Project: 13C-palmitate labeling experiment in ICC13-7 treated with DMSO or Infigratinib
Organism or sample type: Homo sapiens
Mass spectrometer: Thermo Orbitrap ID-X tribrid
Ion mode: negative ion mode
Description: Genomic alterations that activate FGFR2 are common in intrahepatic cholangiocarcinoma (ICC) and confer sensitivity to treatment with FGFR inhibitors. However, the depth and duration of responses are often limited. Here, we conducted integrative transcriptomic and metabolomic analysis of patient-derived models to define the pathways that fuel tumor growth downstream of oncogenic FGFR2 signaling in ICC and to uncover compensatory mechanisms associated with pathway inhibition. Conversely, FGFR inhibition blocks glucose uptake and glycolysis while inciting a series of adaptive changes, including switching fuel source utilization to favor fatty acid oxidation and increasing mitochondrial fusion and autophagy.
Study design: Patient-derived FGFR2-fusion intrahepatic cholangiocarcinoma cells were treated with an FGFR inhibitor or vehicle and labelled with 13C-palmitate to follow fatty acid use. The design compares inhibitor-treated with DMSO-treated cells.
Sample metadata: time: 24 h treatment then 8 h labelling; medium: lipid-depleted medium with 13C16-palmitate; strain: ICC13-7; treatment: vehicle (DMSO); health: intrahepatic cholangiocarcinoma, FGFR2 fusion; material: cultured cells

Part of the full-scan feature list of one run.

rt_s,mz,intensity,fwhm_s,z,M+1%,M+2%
366,103.040,2.4e5,5,-,-,-
367,140.986,1.0e6,9,-,-,-
367,143.057,8.7e5,25,1,5,-
367,228.127,5.5e5,11,-,-,-
367,160.062,2.3e5,18,-,-,-
367,122.976,1.7e5,16,-,-,-
367,167.035,1.7e5,11,-,-,-
367,114.936,1.2e5,14,-,-,-
368,144.067,2.9e5,5,1,6,-
368,130.051,1.9e5,6,-,-,-
368,134.895,1.3e5,9,-,-,-
368,115.004,9.6e4,7,-,-,-
370,140.986,9.7e5,11,-,-,-
370,166.018,2.1e5,27,-,-,-
370,131.071,1.2e5,17,-,-,-
370,279.160,1.1e5,75,-,-,-
370,145.051,1.1e5,14,-,-,-
370,178.051,8.3e5,5,-,-,-
370,116.928,6.6e5,9,-,-,-
370,180.058,4.5e5,9,1,18,-
370,157.051,3.2e5,25,-,-,-
370,103.040,2.9e5,5,-,-,-
370,134.895,1.4e5,7,-,-,-
370,136.892,1.3e5,27,-,-,-
372,152.002,3.6e5,14,-,-,-
372,307.112,2.9e5,20,1,19,-
372,115.040,2.7e5,16,-,-,-
372,144.067,2.2e5,5,1,8,-
372,134.008,1.2e5,9,-,-,-
372,114.936,1.1e5,9,-,-,-
372,215.090,1.0e5,36,-,-,-
372,229.130,1.0e5,18,-,-,-
373,180.058,1.2e6,11,1,7,-
373,143.057,9.6e5,9,-,-,-
373,189.034,3.0e5,11,-,-,-
373,115.004,1.5e5,23,-,-,-
373,176.039,1.1e5,5,-,-,-
374,103.040,6.4e5,16,-,-,-
374,177.040,1.6e5,115,1,12,-
374,187.042,9.9e4,32,-,-,-
375,185.082,3.3e5,16,-,-,-
376,143.057,8.6e5,7,-,-,-
376,459.146,1.3e5,43,-,-,-
376,122.976,1.2e5,36,-,-,-
376,213.078,1.2e5,9,-,-,-
376,114.936,1.2e5,5,-,-,-
377,134.895,1.4e5,5,-,-,-
377,136.020,1.2e5,7,-,-,-
379,180.058,9.3e5,7,-,-,-
379,185.082,3.6e5,5,1,10,-
379,114.936,1.0e5,5,-,-,-
379,178.051,7.6e5,7,-,-,-
379,116.928,6.3e5,6,-,-,-
379,194.049,3.0e5,5,-,-,-
379,152.002,2.2e5,5,-,-,-
379,187.042,1.3e5,5,-,-,-
381,189.034,2.8e5,11,-,-,-
381,455.187,1.9e5,48,1,20,-
381,157.123,1.5e5,8,-,-,-
383,180.058,8.2e5,8,-,-,-
383,134.895,4.1e5,9,-,-,-
383,140.986,4.1e5,11,-,-,-
383,194.049,3.2e5,5,-,-,-
383,176.043,2.0e5,5,-,-,-
383,495.167,1.7e5,50,1,20,-
383,117.929,1.6e5,9,-,-,-
383,157.124,1.5e5,5,-,-,-
383,142.036,1.5e5,16,-,-,-
383,136.020,1.2e5,7,-,-,-
384,178.051,1.7e6,11,1,10,1
384,130.051,4.8e5,23,-,-,-
384,143.057,4.8e5,11,-,-,-
384,185.082,3.2e5,5,-,-,-
384,152.002,2.8e5,5,-,-,-
384,187.042,1.7e5,5,-,-,-
384,141.924,1.1e5,36,-,-,-
384,114.936,9.7e4,9,-,-,-
385,212.075,1.0e6,68,1,9,-
385,88.040,3.6e5,14,-,-,-
388,243.081,6.2e5,9,1,9,-
388,152.002,3.5e5,11,1,5,-
388,185.082,3.3e5,7,-,-,-
388,199.098,1.5e5,11,-,-,-
389,175.043,1.1e6,5,-,-,-
389,196.073,1.5e5,7,1,8,-
389,134.895,1.2e5,7,-,-,-
389,132.058,1.0e5,16,-,-,-
390,116.929,1.5e6,11,-,-,-
390,187.042,4.6e5,5,-,-,-
390,117.056,2.2e5,8,1,5,-
390,101.061,1.2e5,22,-,-,-
390,218.105,1.2e5,18,-,-,-
390,186.046,9.8e4,10,-,-,-
391,180.058,4.5e5,11,-,-,-
391,134.895,3.2e5,14,-,-,-
391,130.051,2.9e5,7,-,-,-
391,176.043,1.7e5,7,-,-,-
391,152.002,1.6e5,5,1,11,-
391,114.936,1.4e5,14,-,-,-
391,160.062,1.3e5,23,-,-,-
